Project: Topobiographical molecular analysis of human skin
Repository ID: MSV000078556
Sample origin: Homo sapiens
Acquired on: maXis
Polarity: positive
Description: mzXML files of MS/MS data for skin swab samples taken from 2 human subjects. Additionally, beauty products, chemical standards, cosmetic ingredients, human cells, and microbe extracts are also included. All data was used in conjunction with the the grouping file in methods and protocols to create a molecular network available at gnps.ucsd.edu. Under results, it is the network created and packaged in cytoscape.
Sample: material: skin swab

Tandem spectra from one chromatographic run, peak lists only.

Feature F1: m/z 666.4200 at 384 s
(184.0727,999)
(124.9989,206)
(185.0759,77)
(367.2432,67)
(98.9835,42)
(365.1329,38)
(366.1394,28)
(664.4534,26)
(371.2110,23)
(663.3960,21)
(629.3886,21)
(296.2053,18)
(105.0339,16)
(185.8380,16)
(104.1028,16)
(143.0061,16)
(189.0882,16)
(319.2299,16)

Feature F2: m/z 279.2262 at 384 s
(149.0230,999)
(153.1268,379)
(251.2345,149)
(150.0244,93)
(261.2225,87)
(277.1992,74)
(177.1610,72)
(135.1173,70)
(181.1592,62)
(233.2243,58)
(121.0297,55)
(137.1349,54)
(262.2238,52)
(135.0784,51)
(105.0666,50)
(121.1023,50)
(137.0938,50)
(159.1142,48)

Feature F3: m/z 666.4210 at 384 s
(184.0723,999)
(124.9985,193)
(367.2460,126)
(185.0764,102)
(104.1067,68)
(366.1366,64)
(177.0910,60)
(365.1318,51)
(368.2479,51)
(98.9839,43)
(664.4377,41)
(484.3538,36)
(325.1934,35)
(369.2383,34)
(137.0938,33)
(629.3634,31)
(375.2105,28)
(463.2878,28)

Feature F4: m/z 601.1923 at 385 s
(422.3626,999)
(365.1339,903)
(584.4180,903)
(105.0325,512)
(366.1344,399)
(301.1404,391)
(423.3698,391)
(150.0669,382)
(233.0757,347)
(343.1163,347)
(440.3770,347)
(319.2207,339)
(261.1066,295)
(106.0361,278)
(137.1023,252)
(292.0864,252)
(599.3202,243)
(173.1164,235)

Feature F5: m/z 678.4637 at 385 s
(365.1332,999)
(337.1046,661)
(366.1378,211)
(379.1508,179)
(367.2386,102)
(339.1094,84)
(380.1521,82)
(661.4477,82)
(338.1049,79)
(247.2065,72)
(125.0915,65)
(227.1311,62)
(662.4567,62)
(149.0578,60)
(177.1101,59)
(210.1166,59)
(307.6815,52)
(105.0714,50)

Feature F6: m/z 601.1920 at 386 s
(365.1329,999)
(422.3604,709)
(251.0424,505)
(138.0884,335)
(291.0753,335)
(261.1093,306)
(423.3656,244)
(596.8842,233)
(292.0791,227)
(366.1334,221)
(301.1378,216)
(584.4127,210)
(441.3711,176)
(252.0478,170)
(594.4144,170)
(164.0769,165)
(212.1592,165)
(329.1277,165)

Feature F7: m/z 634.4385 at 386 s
(617.4231,999)
(177.0933,761)
(618.4303,569)
(337.1052,503)
(454.3491,463)
(105.0330,417)
(377.1938,410)
(121.0643,397)
(105.0707,357)
(472.3591,304)
(227.2421,251)
(338.1080,245)
(451.3116,238)
(365.1331,205)
(365.2685,205)
(253.1418,199)
(425.3326,199)
(631.4048,199)

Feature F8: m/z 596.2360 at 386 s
(163.0752,999)
(341.1000,595)
(149.0602,398)
(105.0330,356)
(291.0790,330)
(193.0825,324)
(509.2678,271)
(510.2793,244)
(251.0458,239)
(579.2232,223)
(349.1202,218)
(399.1419,213)
(369.1449,202)
(164.0784,191)
(365.1340,181)
(448.2379,181)
(593.4053,154)
(594.4315,154)

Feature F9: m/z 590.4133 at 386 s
(573.3953,999)
(574.4008,389)
(447.2600,196)
(575.4037,182)
(133.0841,176)
(177.1082,162)
(135.0801,115)
(365.1299,112)
(107.0835,87)
(134.0936,84)
(207.1474,84)
(309.1879,84)
(199.1257,81)
(485.3409,81)
(588.3633,81)
(442.1719,78)
(227.1342,76)
(273.2059,73)

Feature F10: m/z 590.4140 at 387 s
(573.3995,999)
(574.4006,354)
(177.1088,210)
(291.2299,196)
(575.4066,147)
(588.3745,132)
(251.1259,130)
(107.0490,109)
(265.1643,109)
(209.1143,104)
(337.0973,95)
(321.2547,89)
(133.0883,86)
(165.0905,86)
(397.2431,81)
(111.1142,78)
(131.0857,78)
(165.1662,78)

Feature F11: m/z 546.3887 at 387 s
(529.3719,999)
(530.3749,481)
(403.2302,353)
(335.2555,173)
(121.0618,165)
(133.0844,162)
(291.2336,158)
(191.1361,147)
(359.2029,143)
(253.1400,140)
(544.3189,140)
(209.1087,132)
(449.3078,129)
(511.3339,125)
(177.1117,118)
(125.0983,103)
(127.1435,103)
(531.3900,99)

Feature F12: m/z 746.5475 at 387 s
(743.3266,999)
(744.3279,855)
(729.5325,605)
(730.5392,423)
(744.5430,423)
(433.2707,375)
(448.2927,375)
(470.3416,375)
(177.1113,365)
(429.2575,365)
(129.0561,317)
(561.3118,307)
(105.0687,298)
(693.4579,288)
(743.4114,269)
(173.0303,250)
(179.0843,250)
(736.8973,250)

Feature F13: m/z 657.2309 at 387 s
(365.1349,999)
(453.3343,792)
(657.2319,728)
(642.4849,695)
(641.4833,554)
(639.4283,500)
(105.0333,456)
(454.3481,423)
(163.1513,402)
(640.4664,402)
(469.3245,391)
(163.0726,380)
(133.0844,369)
(637.4055,358)
(195.1202,348)
(497.3259,348)
(598.4446,348)
(655.3803,337)

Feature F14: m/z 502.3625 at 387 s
(485.3467,999)
(359.2070,351)
(486.3505,272)
(133.0839,229)
(487.3566,180)
(360.2127,178)
(407.3345,171)
(218.1295,128)
(335.2596,104)
(271.1550,99)
(292.2239,99)
(121.0648,94)
(261.1130,87)
(265.1682,84)
(291.2349,84)
(342.2963,79)
(118.0793,75)
(424.3658,75)

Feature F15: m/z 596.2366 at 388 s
(163.0749,999)
(149.0584,556)
(341.0995,492)
(105.0339,470)
(193.0857,282)
(399.1401,142)
(369.1354,101)
(221.1149,71)
(150.0629,70)
(164.0767,66)
(188.1027,62)
(194.0914,62)
(342.1033,52)
(370.1399,45)
(579.2172,37)
(319.2209,36)
(133.0859,33)
(177.1127,32)

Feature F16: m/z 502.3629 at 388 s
(485.3450,999)
(407.3361,944)
(359.2059,806)
(408.3317,227)
(486.3488,224)
(424.3632,200)
(119.0838,141)
(472.3010,138)
(291.2329,127)
(305.1735,127)
(121.0637,117)
(360.2125,114)
(247.2017,107)
(134.0890,103)
(163.0928,100)
(335.2589,100)
(487.3575,100)
(106.0778,96)

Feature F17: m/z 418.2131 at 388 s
(163.0748,999)
(105.0326,380)
(164.0778,173)
(399.2928,67)
(272.1535,58)
(106.0364,56)
(141.1129,53)
(87.8779,41)
(159.0306,40)
(201.1142,36)
(284.1562,36)
(295.1390,36)
(257.1859,33)
(271.1529,33)
(309.0887,33)
(97.0986,32)
(221.1130,32)
(245.0757,32)

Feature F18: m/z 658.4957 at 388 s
(365.1343,999)
(656.4913,540)
(641.4812,445)
(453.3345,363)
(366.1333,296)
(454.3454,287)
(163.0735,263)
(177.1084,220)
(343.1483,220)
(271.2621,201)
(283.1729,191)
(471.3454,186)
(642.4890,167)
(435.3257,163)
(472.3440,163)
(639.4232,163)
(459.2752,158)
(449.3161,148)

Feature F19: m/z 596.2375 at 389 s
(163.0751,999)
(149.0597,543)
(341.1008,360)
(105.0331,345)
(193.0848,261)
(221.1166,147)
(164.0785,102)
(342.1030,92)
(399.1418,64)
(106.0365,54)
(150.0630,52)
(369.1337,48)
(222.1198,47)
(194.0884,28)
(579.2286,24)
(211.0986,21)
(165.0827,20)
(596.2449,17)

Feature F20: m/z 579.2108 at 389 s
(163.0739,999)
(149.0594,743)
(105.0333,506)
(193.0840,338)
(164.0791,125)
(341.0984,109)
(150.0623,104)
(194.0879,81)
(221.1153,78)
(399.1433,57)
(575.4012,53)
(106.0362,52)
(576.4132,52)
(572.4193,45)
(577.4143,42)
(400.1445,38)
(151.0648,35)
(222.1189,34)

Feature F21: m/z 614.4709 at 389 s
(597.4543,999)
(612.4673,546)
(221.1367,466)
(337.1066,433)
(319.2263,373)
(320.2234,373)
(265.1629,266)
(177.1139,260)
(599.3591,233)
(598.4624,226)
(612.4065,213)
(595.4370,206)
(183.1001,200)
(364.7860,193)
(290.2241,186)
(353.2232,186)
(111.1167,180)
(271.1541,180)

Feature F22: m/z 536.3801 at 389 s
(536.3873,999)
(527.8725,367)
(261.1101,185)
(528.8747,183)
(530.3577,179)
(534.3361,175)
(528.3774,169)
(533.3522,144)
(133.0844,130)
(521.3372,90)
(532.8746,80)
(533.3995,68)
(450.2705,66)
(530.8535,64)
(293.2158,62)
(221.1397,58)
(243.1591,58)
(248.1291,58)

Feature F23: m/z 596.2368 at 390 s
(163.0749,999)
(149.0595,789)
(341.1003,575)
(105.0332,568)
(193.0849,465)
(369.1326,191)
(221.1173,182)
(399.1425,155)
(342.1054,131)
(164.0795,74)
(150.0623,64)
(370.1340,57)
(194.0887,51)
(106.0365,49)
(400.1518,46)
(579.2201,34)
(222.1219,33)
(177.1100,26)

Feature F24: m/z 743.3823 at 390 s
(483.3678,999)
(484.3701,292)
(485.3690,87)
(125.0962,66)
(227.1292,48)
(729.5320,43)
(401.1913,41)
(725.3782,41)
(486.3749,38)
(109.0999,32)
(555.2927,32)
(107.0834,31)
(135.0794,31)
(243.1437,28)
(95.0859,25)
(98.9826,25)
(365.1335,24)
(726.3969,24)

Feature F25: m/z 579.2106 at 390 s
(163.0745,999)
(149.0597,882)
(105.0333,497)
(193.0853,468)
(164.0799,141)
(341.0988,141)
(399.1415,128)
(150.0646,127)
(221.1199,114)
(194.0894,112)
(576.4147,110)
(571.8937,104)
(188.1055,70)
(342.1066,61)
(199.1238,60)
(481.3093,52)
(301.1374,51)
(165.0813,49)

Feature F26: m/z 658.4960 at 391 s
(641.4822,999)
(656.4948,636)
(133.0862,432)
(639.4658,432)
(642.4853,426)
(271.2680,325)
(365.1364,325)
(639.4340,318)
(656.4140,299)
(459.2747,273)
(119.0839,261)
(485.3261,254)
(221.1401,229)
(283.2019,223)
(177.1116,210)
(265.1643,210)
(366.1544,210)
(643.4841,191)

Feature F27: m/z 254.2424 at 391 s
(219.2105,999)
(237.2199,627)
(135.1159,473)
(121.1011,345)
(125.0929,319)
(128.1090,292)
(163.1467,292)
(141.1270,260)
(215.2016,234)
(238.2226,234)
(97.1014,229)
(139.1066,229)
(156.1407,229)
(142.1191,223)
(149.1303,223)
(97.0654,218)
(177.1654,213)
(114.0909,202)

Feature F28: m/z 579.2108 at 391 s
(149.0591,999)
(163.0747,894)
(105.0334,497)
(193.0847,491)
(341.1001,191)
(164.0775,133)
(399.1413,103)
(177.1121,100)
(150.0632,93)
(221.1177,93)
(571.9025,85)
(576.4149,80)
(194.0915,78)
(106.0347,64)
(574.3832,44)
(222.1153,43)
(400.1439,43)
(317.7117,36)

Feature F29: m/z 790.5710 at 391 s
(773.5598,999)
(774.5654,743)
(227.1243,512)
(788.5767,353)
(307.1902,341)
(541.9385,329)
(167.0803,317)
(112.1160,305)
(297.1234,305)
(364.1939,305)
(522.5693,305)
(584.7883,305)
(671.4367,305)
(131.0764,292)
(151.1112,292)
(194.1051,292)
(453.7478,292)
(117.0858,280)

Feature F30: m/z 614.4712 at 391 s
(597.4548,999)
(612.4681,669)
(415.2539,471)
(598.4595,368)
(595.4340,288)
(177.1108,283)
(337.1023,240)
(265.1629,221)
(183.2087,179)
(599.4610,174)
(190.0163,160)
(221.1407,155)
(97.1045,137)
(137.0590,137)
(463.2625,137)
(611.3999,132)
(612.5387,127)
(443.7914,123)

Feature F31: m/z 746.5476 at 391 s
(483.3662,999)
(729.5337,882)
(484.3740,679)
(730.5374,327)
(744.5365,307)
(125.0945,234)
(107.0822,178)
(221.1358,174)
(743.4340,166)
(727.5121,162)
(692.4510,141)
(265.1613,137)
(283.2645,137)
(315.2876,137)
(373.2032,133)
(731.5330,133)
(133.0862,125)
(485.3743,125)

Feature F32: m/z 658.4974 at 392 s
(641.4844,999)
(656.4902,933)
(640.4356,923)
(639.4359,866)
(133.0864,809)
(621.4110,694)
(433.3008,504)
(221.1378,457)
(365.1323,428)
(284.2655,419)
(451.3156,409)
(177.1112,400)
(459.2755,371)
(107.0856,361)
(595.4033,361)
(125.0947,342)
(655.1287,342)
(609.4078,314)

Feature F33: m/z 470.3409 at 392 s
(461.8353,999)
(464.3136,565)
(462.3375,422)
(464.8097,422)
(133.0832,158)
(468.3847,153)
(373.2097,151)
(468.7993,148)
(362.2161,130)
(274.1744,128)
(451.3695,128)
(468.2931,125)
(463.3494,105)
(371.2389,100)
(370.7342,95)
(453.3281,95)
(177.1098,78)
(320.1687,78)

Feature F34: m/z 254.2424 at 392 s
(219.2098,999)
(237.2199,618)
(135.1162,463)
(128.1047,329)
(111.1175,290)
(149.1335,285)
(163.0724,268)
(142.1237,264)
(137.1316,259)
(212.2366,259)
(163.1460,225)
(97.1008,199)
(125.1310,199)
(123.1157,190)
(156.1394,190)
(126.0986,182)
(167.1426,177)
(139.1123,173)

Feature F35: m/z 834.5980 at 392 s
(817.5828,999)
(427.1526,531)
(818.5923,531)
(133.0873,389)
(428.1625,380)
(177.1065,336)
(832.5911,336)
(315.2877,327)
(221.1342,309)
(291.1698,274)
(819.5836,274)
(339.1798,265)
(448.7640,265)
(617.2911,265)
(181.0531,257)
(221.0923,248)
(673.9632,248)
(398.2803,239)

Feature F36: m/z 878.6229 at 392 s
(861.6152,999)
(862.5987,925)
(283.2527,832)
(744.5697,537)
(99.0438,518)
(243.1652,518)
(89.0597,500)
(295.2721,500)
(641.5060,500)
(161.0953,481)
(203.1691,481)
(307.1970,481)
(276.1365,462)
(351.2391,462)
(509.3553,462)
(595.3307,462)
(691.4328,462)
(700.2961,462)

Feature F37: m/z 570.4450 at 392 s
(553.4293,999)
(371.2240,505)
(554.4316,426)
(177.1110,406)
(568.4418,264)
(265.1650,211)
(551.4183,168)
(372.2397,158)
(271.2647,139)
(243.1478,132)
(133.0841,122)
(215.1115,119)
(221.1378,119)
(315.2835,115)
(441.8290,112)
(309.1904,109)
(472.2809,106)
(139.1133,99)

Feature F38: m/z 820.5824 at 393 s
(803.5698,999)
(818.5916,256)
(635.3828,209)
(301.2648,201)
(817.5925,175)
(133.0855,171)
(804.5774,158)
(221.1337,154)
(377.2275,149)
(265.1591,137)
(818.4627,132)
(239.1516,128)
(817.4244,128)
(362.2424,124)
(155.1078,115)
(217.0638,115)
(427.1385,115)
(355.2309,111)

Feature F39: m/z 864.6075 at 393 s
(862.6170,999)
(861.6243,928)
(847.5965,856)
(596.7432,737)
(849.5898,666)
(277.2213,642)
(803.5688,642)
(795.4904,619)
(632.3940,595)
(646.3089,595)
(305.1654,571)
(461.2701,571)
(712.7678,571)
(105.0707,547)
(249.2201,547)
(421.2624,547)
(447.3626,547)
(456.2582,547)

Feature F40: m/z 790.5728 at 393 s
(773.5583,999)
(774.5662,457)
(177.1096,206)
(315.2921,174)
(788.5665,168)
(221.1392,152)
(183.2050,146)
(775.5599,143)
(271.2620,140)
(787.4627,130)
(147.1152,124)
(397.2375,117)
(449.2697,114)
(508.7095,111)
(265.1634,108)
(309.1874,101)
(547.3393,98)
(487.5316,92)

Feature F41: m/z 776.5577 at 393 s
(773.5600,999)
(759.5402,671)
(760.5458,492)
(774.5659,477)
(133.0833,408)
(177.1112,343)
(592.3604,244)
(600.4791,214)
(265.1658,199)
(591.3501,189)
(309.1971,184)
(221.1364,169)
(353.2239,159)
(583.4349,149)
(178.1167,139)
(315.1350,139)
(227.1582,134)
(355.2863,134)

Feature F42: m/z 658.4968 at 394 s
(641.4827,999)
(642.4753,514)
(309.1901,352)
(656.4915,287)
(482.3790,257)
(639.4275,250)
(133.0840,231)
(500.3950,174)
(197.1360,166)
(459.2741,166)
(265.1624,163)
(640.4279,163)
(105.0320,159)
(154.0850,159)
(177.1105,155)
(221.1338,148)
(365.1338,140)
(643.4262,136)

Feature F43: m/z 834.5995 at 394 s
(817.5897,999)
(818.5837,490)
(427.1488,457)
(133.0853,307)
(428.1566,294)
(635.3797,242)
(177.1111,235)
(819.5858,235)
(315.2147,196)
(489.3023,183)
(267.1844,176)
(465.3102,176)
(621.3237,176)
(105.0320,170)
(237.0869,170)
(305.1168,170)
(563.9572,170)
(774.5648,170)

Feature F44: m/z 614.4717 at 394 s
(597.4554,999)
(598.4608,544)
(177.1116,298)
(415.2519,272)
(337.1006,235)
(612.4725,216)
(133.0850,214)
(315.2876,209)
(271.2623,147)
(221.1355,134)
(599.4625,95)
(524.8351,82)
(583.3783,80)
(397.2495,71)
(553.4255,69)
(135.1061,65)
(197.0634,65)
(516.8222,65)

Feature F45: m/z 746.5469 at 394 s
(729.5348,999)
(730.5341,403)
(133.0854,315)
(221.1372,260)
(397.2375,227)
(309.1939,165)
(547.3344,150)
(271.2584,146)
(406.2575,139)
(316.2906,135)
(442.2643,132)
(732.5258,132)
(177.1108,128)
(415.2265,124)
(731.5364,110)
(315.2874,106)
(327.1986,102)
(379.2112,102)

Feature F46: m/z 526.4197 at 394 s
(509.4038,999)
(327.1996,529)
(510.4023,364)
(507.3740,264)
(133.0853,209)
(227.1285,175)
(245.1390,175)
(328.2021,160)
(177.1116,153)
(265.1602,141)
(337.2736,119)
(523.3153,116)
(199.1229,109)
(309.1879,109)
(221.1372,97)
(428.7606,97)
(315.2906,92)
(508.3946,92)

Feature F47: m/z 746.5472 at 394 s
(729.5327,999)
(730.5380,300)
(133.0847,260)
(265.1642,190)
(315.2882,148)
(731.5504,92)
(105.0707,87)
(547.3321,87)
(222.1418,85)
(485.2824,78)
(295.6892,72)
(117.0911,70)
(429.2345,70)
(221.1362,69)
(316.2852,69)
(309.1913,67)
(353.2088,65)
(483.3670,65)

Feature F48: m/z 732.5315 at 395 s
(715.5187,999)
(177.1101,316)
(729.5341,292)
(730.5395,279)
(716.5228,252)
(133.0838,243)
(221.1398,216)
(265.1643,155)
(663.4571,143)
(201.1622,128)
(117.0940,125)
(353.2081,125)
(257.2453,115)
(219.1191,109)
(258.2497,106)
(315.2878,106)
(547.3254,103)
(441.2640,100)

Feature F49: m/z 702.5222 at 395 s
(685.5072,999)
(686.5131,802)
(365.1344,618)
(133.0860,366)
(503.3067,366)
(163.0753,299)
(221.1382,281)
(177.1108,182)
(223.1505,176)
(354.2200,141)
(687.5192,141)
(167.1035,132)
(309.1906,120)
(542.3358,120)
(283.2634,117)
(265.1599,111)
(227.2347,108)
(271.2605,105)

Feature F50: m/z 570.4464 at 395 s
(553.4287,999)
(371.2281,223)
(554.4314,209)
(133.0853,205)
(177.1123,134)
(221.1378,111)
(538.3376,97)
(265.1662,94)
(372.2317,92)
(271.2637,89)
(239.1517,76)
(315.2881,76)
(555.4306,75)
(353.2116,65)
(509.4040,64)
(568.4378,63)
(283.1692,56)
(113.1323,54)

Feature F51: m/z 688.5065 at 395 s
(671.4937,999)
(133.0854,594)
(177.1107,588)
(672.4925,384)
(685.5074,344)
(257.2477,341)
(686.5107,323)
(503.3023,317)
(301.2724,271)
(283.2595,235)
(309.1895,235)
(265.1600,207)
(673.4964,186)
(221.1378,177)
(441.2750,171)
(117.0904,155)
(353.2128,149)
(365.1403,146)

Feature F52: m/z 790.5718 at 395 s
(133.0862,999)
(177.1105,710)
(773.5602,618)
(353.2188,605)
(265.1681,447)
(283.2608,427)
(774.5593,388)
(131.0687,316)
(788.4580,296)
(221.1381,289)
(284.2626,256)
(355.2404,243)
(591.3705,230)
(775.5638,230)
(109.0989,191)
(144.0733,191)
(309.1919,191)
(197.0077,184)

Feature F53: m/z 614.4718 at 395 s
(614.4810,999)
(597.4552,396)
(598.4590,168)
(415.2543,109)
(337.1010,98)
(133.0860,82)
(221.1393,69)
(111.1183,57)
(595.4394,55)
(599.4652,53)
(265.1594,51)
(315.2889,50)
(399.3614,45)
(416.2599,45)
(177.1124,42)
(593.3437,42)
(309.1863,40)
(553.4262,39)

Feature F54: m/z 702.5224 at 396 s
(685.5070,999)
(686.5139,372)
(365.1328,304)
(177.1127,196)
(133.0866,166)
(605.4230,146)
(503.3059,140)
(163.0754,136)
(205.1414,98)
(265.1610,98)
(271.2628,96)
(183.2072,92)
(113.1307,90)
(221.1351,90)
(309.1873,90)
(149.1332,84)
(343.1503,84)
(459.2798,84)

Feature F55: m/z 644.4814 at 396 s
(627.4658,999)
(133.0844,376)
(628.4675,298)
(221.1391,211)
(641.4775,209)
(642.4849,180)
(301.2720,176)
(365.1349,165)
(177.1102,153)
(257.2463,150)
(459.2809,115)
(629.4676,115)
(265.1623,106)
(561.3948,98)
(183.2111,86)
(309.1890,82)
(315.2902,72)
(271.2635,70)

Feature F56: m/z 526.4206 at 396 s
(509.4043,999)
(177.1106,526)
(327.1979,386)
(221.1389,311)
(133.0874,229)
(510.4079,213)
(428.2618,209)
(511.4009,169)
(113.1316,164)
(199.1241,153)
(315.2863,111)
(507.3643,104)
(134.0878,84)
(239.1467,84)
(245.1337,84)
(309.1869,84)
(494.3079,84)
(508.3817,80)

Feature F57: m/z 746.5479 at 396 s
(729.5337,999)
(283.2603,541)
(730.5434,369)
(183.2103,211)
(177.1122,148)
(309.1909,143)
(547.3271,130)
(133.0863,115)
(365.1392,109)
(175.0945,104)
(284.2709,96)
(117.0903,91)
(360.3190,91)
(483.3646,88)
(271.2588,86)
(314.8688,83)
(330.6985,81)
(483.2957,81)

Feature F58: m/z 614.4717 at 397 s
(597.4563,999)
(598.4605,377)
(415.2524,284)
(177.1118,175)
(221.1362,146)
(599.4637,144)
(271.2619,133)
(315.2878,132)
(133.0853,91)
(265.1642,84)
(416.2554,67)
(316.2914,60)
(553.4318,50)
(283.1743,48)
(600.4698,48)
(371.2281,43)
(337.1042,43)
(134.0889,41)

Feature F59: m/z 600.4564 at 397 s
(583.4399,999)
(584.4420,532)
(133.0851,299)
(177.1108,209)
(265.1624,174)
(301.2721,173)
(415.2513,150)
(221.1358,132)
(597.4583,129)
(598.4608,123)
(309.1897,112)
(257.2496,94)
(365.1339,93)
(134.0880,73)
(353.2135,73)
(585.4332,61)
(169.1936,57)
(586.4545,55)

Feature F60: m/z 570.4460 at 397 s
(553.4320,999)
(554.4322,376)
(371.2259,241)
(177.1103,193)
(315.2875,82)
(133.0862,80)
(555.4360,80)
(183.2093,61)
(265.1629,59)
(221.1378,56)
(272.2628,55)
(372.2314,52)
(271.2617,49)
(309.1864,41)
(209.1149,40)
(127.1485,38)
(373.2361,34)
(381.2346,33)

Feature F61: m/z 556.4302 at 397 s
(539.4124,999)
(540.4175,417)
(371.2273,346)
(133.0849,209)
(257.2474,185)
(541.4186,169)
(177.1126,165)
(221.1376,127)
(301.2721,106)
(163.0720,89)
(213.2191,69)
(258.2498,69)
(553.4316,64)
(309.1880,63)
(554.4327,61)
(161.1133,55)
(265.1623,55)
(451.3572,54)

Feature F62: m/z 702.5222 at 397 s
(685.5104,999)
(686.5114,719)
(605.4220,535)
(221.1393,490)
(133.0846,402)
(503.3009,328)
(365.1346,291)
(163.0753,273)
(606.4279,269)
(271.2603,240)
(177.1096,206)
(315.2855,206)
(441.2690,203)
(667.4680,181)
(283.2627,177)
(403.3433,162)
(227.1286,158)
(117.0897,155)

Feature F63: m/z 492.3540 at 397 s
(483.8483,999)
(484.3503,529)
(486.3278,349)
(486.8306,236)
(395.2247,207)
(392.7525,185)
(484.8551,184)
(133.0841,154)
(475.3327,101)
(489.3166,84)
(393.2527,81)
(177.1138,74)
(473.3035,73)
(481.2596,71)
(489.3550,70)
(384.2304,69)
(472.3069,66)
(221.1352,63)

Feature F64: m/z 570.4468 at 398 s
(553.4297,999)
(554.4334,323)
(371.2265,307)
(133.0852,156)
(177.1107,109)
(315.2888,107)
(372.2298,91)
(271.2627,75)
(221.1383,67)
(555.4332,66)
(265.1608,47)
(327.2016,44)
(183.2087,37)
(309.1916,35)
(353.2177,32)
(223.1494,27)
(111.1169,26)
(316.2882,25)

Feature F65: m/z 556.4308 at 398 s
(539.4138,999)
(177.1106,381)
(540.4174,289)
(371.2255,257)
(133.0852,218)
(257.2441,168)
(221.1365,151)
(541.4196,93)
(265.1632,89)
(553.4275,82)
(163.0748,73)
(301.2686,73)
(372.2274,72)
(451.3612,72)
(283.1734,68)
(201.1108,56)
(213.2159,55)
(554.4318,51)

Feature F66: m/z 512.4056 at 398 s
(495.3882,999)
(496.3906,311)
(327.1995,223)
(177.1101,174)
(133.0856,163)
(257.2455,157)
(221.1371,113)
(265.1594,75)
(328.2019,66)
(497.3937,64)
(301.2703,60)
(407.3390,57)
(509.4006,53)
(505.8590,46)
(239.1486,44)
(183.2095,35)
(283.1758,34)
(134.0877,34)

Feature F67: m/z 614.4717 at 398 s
(597.4544,999)
(598.4566,407)
(133.0855,301)
(177.1104,201)
(415.2521,162)
(221.1377,133)
(271.2641,133)
(315.2899,121)
(337.1018,118)
(144.0780,88)
(283.2619,73)
(599.4654,68)
(124.0796,61)
(265.1648,60)
(553.4432,55)
(127.1495,52)
(309.1930,52)
(327.2024,52)

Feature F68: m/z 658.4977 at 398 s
(641.4840,999)
(642.4896,382)
(133.0852,226)
(459.2787,187)
(177.1103,164)
(221.1363,152)
(265.1620,112)
(315.2881,93)
(415.2531,81)
(643.4844,76)
(271.2576,70)
(189.1293,69)
(309.1884,61)
(469.3298,61)
(183.2022,57)
(371.2353,57)
(227.2354,55)
(316.2939,55)

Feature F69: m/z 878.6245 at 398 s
(861.6097,999)
(177.1110,729)
(133.0858,412)
(862.6107,385)
(309.1859,344)
(541.3044,310)
(221.1372,290)
(283.1783,290)
(117.0909,263)
(876.5149,223)
(863.6252,196)
(557.3946,189)
(781.5164,189)
(170.0046,182)
(209.1178,182)
(492.2663,182)
(658.7770,182)
(163.1131,176)

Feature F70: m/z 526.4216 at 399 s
(509.4038,999)
(327.2004,330)
(510.4066,219)
(177.1115,107)
(133.0850,90)
(221.1375,80)
(328.2031,69)
(315.2875,65)
(271.2621,62)
(511.4062,59)
(183.2093,41)
(309.1898,34)
(265.1603,29)
(239.1483,27)
(272.2621,24)
(283.1747,22)
(227.2350,22)
(507.3679,22)

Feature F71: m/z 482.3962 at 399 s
(465.3777,999)
(283.1737,504)
(482.4030,286)
(466.3805,273)
(133.0851,158)
(177.1126,84)
(284.1784,80)
(221.1369,57)
(271.2622,57)
(467.3823,57)
(315.2887,52)
(421.3521,34)
(195.1230,32)
(227.2319,32)
(183.2072,29)
(111.1198,25)
(113.1319,25)
(134.0901,25)

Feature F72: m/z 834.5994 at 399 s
(817.5894,999)
(818.5975,561)
(177.1121,293)
(283.2624,265)
(819.5985,209)
(133.0863,181)
(271.2641,176)
(397.2422,162)
(265.1654,151)
(175.0967,140)
(832.5008,131)
(315.2885,117)
(635.3900,112)
(284.2644,106)
(832.5994,98)
(131.0687,95)
(161.1160,89)
(461.6973,89)

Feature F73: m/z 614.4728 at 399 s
(597.4554,999)
(598.4600,336)
(415.2525,184)
(177.1129,126)
(221.1377,117)
(599.4504,99)
(133.0862,94)
(416.2616,73)
(265.1627,72)
(337.0995,65)
(271.2600,59)
(309.1922,52)
(183.2099,51)
(327.2002,51)
(315.2914,48)
(421.3513,44)
(283.1728,35)
(509.4035,33)

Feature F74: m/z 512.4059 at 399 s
(495.3878,999)
(133.0847,491)
(327.2010,390)
(177.1105,339)
(509.3988,251)
(496.3919,231)
(221.1405,195)
(301.2688,155)
(271.2647,144)
(315.2843,144)
(415.7622,121)
(414.7608,113)
(417.2339,113)
(497.3890,110)
(415.2609,107)
(127.1456,104)
(370.7336,104)
(233.0662,102)
